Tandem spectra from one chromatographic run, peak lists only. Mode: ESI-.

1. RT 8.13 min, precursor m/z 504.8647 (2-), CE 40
#MZ|rel. int. %
213.6258|100
164.9260|76
213.5999|48
174.9572|37
279.2354|30
232.9170|29
300.9074|24
301.0117|21
300.9712|17
242.9448|12
136.9325|12
146.9614|12
515.0114|11
536.6040|10
1000.2007|10
607.8033|10
747.1841|10
79.6487|9
400.6258|9
116.4231|9
243.3080|8
83.6959|8
96.8810|8
70.0614|8

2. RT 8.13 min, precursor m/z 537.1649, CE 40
#MZ|rel. int. %
333.2047|100
112.9845|98
300.9739|94
355.1856|89
265.1520|62
174.9571|61
401.1940|58
301.0164|44
146.9620|34
248.9646|33
173.9567|24
96.9593|23
158.9689|23
125.0969|21
285.1873|20
187.7768|19

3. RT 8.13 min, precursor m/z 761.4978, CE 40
#MZ|rel. int. %
301.0129|100
221.6605|100
300.9644|93
117.2477|58
64.4921|50
75.8633|47
76.9536|47
57.4564|46
137.2821|45
65.3439|44
73.8082|44
61.6953|43

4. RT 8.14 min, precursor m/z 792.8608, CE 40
#MZ|rel. int. %
214.9791|100
214.9535|53
300.9727|21
355.9231|12
651.5986|10
87.9024|10

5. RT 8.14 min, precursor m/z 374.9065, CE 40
#MZ|rel. int. %
333.3162|100
102.9556|44
81.0335|25
331.3426|15
122.0376|15
300.9964|10
238.9350|8
112.9850|8

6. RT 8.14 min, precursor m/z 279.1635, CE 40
#MZ|rel. int. %
279.1632|100
96.9588|53
216.0201|8
238.9922|6
259.0010|6
216.0467|6
218.9897|4
211.0021|2

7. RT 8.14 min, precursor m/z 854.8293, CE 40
#MZ|rel. int. %
214.0275|100
300.9938|43
214.0536|37
126.9267|11
159.1283|11
809.2351|10
429.3117|10
324.2236|10

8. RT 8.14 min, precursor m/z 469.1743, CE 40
#MZ|rel. int. %
355.1804|100
112.9845|39
333.2044|29
300.9885|26
265.1511|21
174.9579|20
401.1936|19
146.9608|12
353.1699|10
248.9628|9
96.9597|7

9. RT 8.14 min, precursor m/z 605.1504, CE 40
#MZ|rel. int. %
300.9955|100
355.1846|74
205.8037|54
585.2112|51

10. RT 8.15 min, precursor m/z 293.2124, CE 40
#MZ|rel. int. %
96.9590|100
293.2164|89
89.0233|78
157.0112|38
291.1980|16
252.9941|15
249.2250|12
272.9995|10
112.9851|7
92.9951|7
221.1566|6
140.9966|5

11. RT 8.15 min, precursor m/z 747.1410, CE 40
#MZ|rel. int. %
279.2325|100
280.2365|78
216.2520|71
255.2326|60
256.2399|44
221.1199|36
152.9960|30
301.0054|26
78.9582|23
300.9714|14
452.5278|11
103.9800|11
221.0978|11

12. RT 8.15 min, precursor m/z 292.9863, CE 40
#MZ|rel. int. %
96.9590|100
89.0233|90
157.0109|70
216.2362|22
216.2746|17
252.9907|15
272.9985|15
291.1969|12
178.9939|10
99.9695|8
112.9847|7
78.0626|7
79.9567|7
181.1258|6

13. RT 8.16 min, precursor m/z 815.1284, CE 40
#MZ|rel. int. %
300.9746|100
301.0161|64
767.8033|38
493.5691|35
361.8025|33
232.1713|32
207.2142|32
162.9865|29

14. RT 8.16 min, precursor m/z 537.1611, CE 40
#MZ|rel. int. %
355.1810|100
174.9558|66
112.9857|61
401.1912|57
300.9803|48
333.2098|47
265.1518|44
423.1738|40
146.9615|40
248.9609|32
469.1812|18
125.0965|18
293.2177|15
242.9501|15

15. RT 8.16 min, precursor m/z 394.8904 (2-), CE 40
#MZ|rel. int. %
214.9926|100
190.9282|65
146.9375|65
102.9477|36
300.9958|27
78.9584|17
265.1501|16
334.9966|13
374.9999|13
174.9571|13
568.4788|9
121.9515|9
601.2340|9
354.9987|8
126.3564|8
180.1942|8
298.3304|8
140.7277|7
55.8921|7
62.4081|7
61.8147|7
61.8777|7

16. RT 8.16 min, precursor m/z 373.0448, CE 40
#MZ|rel. int. %
174.9553|100
357.0139|81
215.0033|78
304.9137|71
146.9602|58
225.0074|44
214.9772|29
208.9785|27
301.0042|23
352.9920|15
236.9510|13
228.9910|13
300.9685|12
358.9964|12
312.9926|12
266.9639|10
250.7741|9
319.3349|8
304.9876|8

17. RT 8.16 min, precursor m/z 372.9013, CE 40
#MZ|rel. int. %
357.0141|100
174.9558|93
304.9145|85
146.9602|78
225.0079|47
208.9788|34
300.9767|33
264.9916|19
228.9907|17
248.9974|14
352.9915|13
312.9943|12
118.9661|11
276.2043|11
236.9515|11
284.3558|10
266.9897|10
269.0061|10
173.9451|9
206.1355|9
138.0120|9
185.9038|9

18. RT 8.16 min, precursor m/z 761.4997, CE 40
#MZ|rel. int. %
300.9875|100
279.2381|42
295.2322|42
84.0289|33
92.0249|33
300.9219|32
565.2899|30
103.9884|29
300.8723|28
718.6352|27
242.7914|27

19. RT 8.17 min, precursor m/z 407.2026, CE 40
#MZ|rel. int. %
339.2154|100
271.2279|85
112.9845|54
213.9921|31
300.9770|6
225.2247|5

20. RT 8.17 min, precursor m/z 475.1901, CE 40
#MZ|rel. int. %
339.2150|100
271.2281|88
112.9845|86
300.9847|25
407.2040|8
180.9739|7
225.2237|4

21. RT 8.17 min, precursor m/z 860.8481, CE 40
#MZ|rel. int. %
213.7577|100
213.7840|46
300.9886|42
814.0914|9
428.3804|9
308.7404|8
115.0371|7
62.0317|7
80.0919|7

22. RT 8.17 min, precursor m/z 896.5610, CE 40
#MZ|rel. int. %
301.0110|100
300.9677|80
710.1918|50
870.0151|36
159.0405|28
397.8459|27
384.2033|27
125.9779|26
502.1181|25
123.9093|24
328.7351|22

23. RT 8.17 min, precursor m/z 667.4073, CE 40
#MZ|rel. int. %
301.0048|100
648.1346|24
635.0087|24
86.0470|20

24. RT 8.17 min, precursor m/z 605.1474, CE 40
#MZ|rel. int. %
301.0033|100
174.9564|39
60.0238|32
339.9658|31
142.8155|29
87.0707|29
338.1370|27

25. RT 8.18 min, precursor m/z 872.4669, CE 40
#MZ|rel. int. %
300.9790|100
710.0193|21
639.1907|20
357.6673|18
422.8754|17
104.9300|16
129.8342|15

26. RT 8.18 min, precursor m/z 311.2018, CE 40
#MZ|rel. int. %
149.0963|100
311.2012|83
174.9554|57
146.9603|30
118.9650|5
242.9431|4

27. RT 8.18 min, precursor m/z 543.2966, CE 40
#MZ|rel. int. %
112.9845|100
213.7964|81
339.2155|69
271.2277|52
543.3003|24
300.9846|20
180.9744|12
407.2057|12
175.0407|8
248.9633|6
377.4612|5
413.3800|5
482.4319|5
235.8000|5
220.2577|4

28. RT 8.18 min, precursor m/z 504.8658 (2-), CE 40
#MZ|rel. int. %
300.9818|100
164.9265|85
174.9561|50
279.2361|42
710.0792|31
300.9052|28
232.9167|26
301.0225|25
146.9614|23
445.2642|23
445.0031|15
450.8363|13
136.9321|12
416.1785|11
83.8305|11
396.0327|11
112.4219|11
127.4267|11

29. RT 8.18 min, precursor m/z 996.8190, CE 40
#MZ|rel. int. %
300.9739|100
301.0086|92
370.0758|56
132.9328|53
437.3585|52
101.0815|44

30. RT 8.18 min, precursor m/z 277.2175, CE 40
#MZ|rel. int. %
277.2217|100
192.9911|20
216.9935|12
228.9913|11
121.0295|11
236.9995|11
256.9867|11
79.9566|6
256.9605|5
106.0516|5
116.9963|5

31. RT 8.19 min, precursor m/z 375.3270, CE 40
#MZ|rel. int. %
375.3268|100
333.3165|6
81.0334|2
102.9557|2
331.3394|1
122.0375|1

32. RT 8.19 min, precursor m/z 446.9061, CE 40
#MZ|rel. int. %
174.9554|100
242.9434|49
146.9602|47
225.0074|13
310.9311|8
208.9757|5

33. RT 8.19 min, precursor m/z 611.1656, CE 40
#MZ|rel. int. %
300.9766|100
301.0179|27
112.9851|24
444.5156|18
64.0382|14

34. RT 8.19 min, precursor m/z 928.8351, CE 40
#MZ|rel. int. %
216.1014|100
300.9735|22
301.0125|19
470.3509|9
147.0387|9
72.0519|9
141.0405|9
200.7729|9

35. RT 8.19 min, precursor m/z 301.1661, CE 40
#MZ|rel. int. %
301.1663|100
217.0721|65
164.9264|56
285.1350|26
136.9310|18
216.0922|14
260.9980|8
146.9615|8
240.9914|8
281.0077|8
252.9925|7
174.9569|7
232.9843|6
116.9955|5
250.9973|4
216.0580|4
128.9968|4
176.9972|4
161.0642|4
142.9033|4
284.9992|4
173.0894|4
216.1359|4
97.9619|3

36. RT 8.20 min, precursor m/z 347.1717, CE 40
#MZ|rel. int. %
214.7754|100
300.9973|29
306.9863|24
279.1684|19
326.9934|14
214.7504|13
240.9919|11
96.9598|9
278.9882|9
133.0143|8
75.9688|8
300.9621|8
221.9617|8
107.9246|8
95.1093|8
276.7961|7

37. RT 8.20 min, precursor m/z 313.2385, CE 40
#MZ|rel. int. %
150.0995|100
149.0967|79
215.8611|74
295.2318|70
151.1042|65
252.9938|53
272.9998|52
174.9567|42
176.9617|38
91.0214|37
215.8976|29
264.9904|29
178.9935|28
300.9789|27
146.9614|25
293.0094|22
148.9668|20
215.8191|18
228.9939|18
215.9708|15

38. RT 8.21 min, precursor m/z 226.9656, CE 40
#MZ|rel. int. %
158.9777|100
130.9826|78
114.9875|16
210.9730|15
142.9931|11
178.9930|9
102.9876|9
163.0000|8
86.9934|7
206.9890|7
70.9981|5
181.0733|4

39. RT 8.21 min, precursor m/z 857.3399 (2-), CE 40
#MZ|rel. int. %
279.2333|100
301.0099|54
241.0119|38
300.9680|33
152.9946|22
710.2975|21
277.2173|21
281.2477|17
324.8964|14
957.4688|14
243.8504|13
128.9699|11

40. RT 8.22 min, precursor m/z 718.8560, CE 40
#MZ|rel. int. %
301.0030|100
196.8484|41
174.9564|38
573.1288|36
694.4975|33
485.9883|32
422.3723|32
432.4658|31
148.8849|31
71.0356|29

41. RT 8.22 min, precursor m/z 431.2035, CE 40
#MZ|rel. int. %
158.9776|100
300.9787|66
226.9663|66
152.9942|55
130.9825|50
295.2321|27
112.9854|24
78.9585|21
317.2141|21
363.2164|19
370.9984|15
114.9880|13
282.9993|13
370.0018|10
83.8865|8

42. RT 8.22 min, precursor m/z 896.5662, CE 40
#MZ|rel. int. %
300.9991|100
709.5709|39
483.4995|19
398.1747|15

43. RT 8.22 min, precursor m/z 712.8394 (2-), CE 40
#MZ|rel. int. %
214.6512|100
300.9922|38
772.9759|11
678.8600|10
161.1118|10
574.3321|9
230.9349|9
167.7027|9

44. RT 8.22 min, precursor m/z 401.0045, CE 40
#MZ|rel. int. %
215.8624|100
112.9844|85
355.1853|69
215.8355|68
265.1507|37
340.9893|37
301.0074|36
300.9701|28
333.2063|27
264.9942|21
316.0935|20
290.2283|18
270.7676|17
239.1359|16
57.9498|15

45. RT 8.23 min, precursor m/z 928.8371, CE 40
#MZ|rel. int. %
214.2743|100
301.0015|31
214.2484|26
128.9884|10
238.1881|9
118.9813|9
575.8274|9
339.8546|8
159.1641|8

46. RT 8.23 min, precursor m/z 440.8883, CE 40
#MZ|rel. int. %
174.9554|100
304.9142|86
214.9136|85
146.9604|67
301.0125|14
373.1584|13
300.9726|12
400.9906|9
78.9791|7

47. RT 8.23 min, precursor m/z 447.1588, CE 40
#MZ|rel. int. %
174.9554|100
146.9602|47
242.9433|46
225.0073|9
310.9305|6
118.9650|4
311.1853|4

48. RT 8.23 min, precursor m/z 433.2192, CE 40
#MZ|rel. int. %
300.9989|100
365.2293|67
297.2472|47
112.9855|44
160.9769|31
152.9959|31
284.9770|27
78.9582|18
55.9829|14
77.0529|13

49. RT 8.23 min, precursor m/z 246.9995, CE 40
#MZ|rel. int. %
247.0003|100
110.9746|79
178.9474|62
215.9986|60
226.9927|58
178.9917|42
150.9532|39
206.9887|31
199.0009|20
140.9959|18
122.9590|17
178.9651|14
207.0077|9
173.8464|8
227.0165|8
198.9823|7
79.9964|6

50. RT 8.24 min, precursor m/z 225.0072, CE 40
#MZ|rel. int. %
225.0070|100
208.9759|75
89.0243|20
204.9900|16
157.0112|10
74.9904|8
176.9982|4
150.9895|4
179.0567|3
208.9555|3
156.9913|3

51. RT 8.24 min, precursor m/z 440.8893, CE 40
#MZ|rel. int. %
174.9549|100
304.9133|93
146.9598|72
215.9417|47
215.9683|30
300.9772|17
159.0495|9
96.9593|8

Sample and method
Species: Triticum aestivum
Instrument: Thermo Q Exactive HF-X Orbitrap
Material: grain
Extract: 80% methanol
Strain: Zhengmai 7698
Method: negative polarity, C18
Sample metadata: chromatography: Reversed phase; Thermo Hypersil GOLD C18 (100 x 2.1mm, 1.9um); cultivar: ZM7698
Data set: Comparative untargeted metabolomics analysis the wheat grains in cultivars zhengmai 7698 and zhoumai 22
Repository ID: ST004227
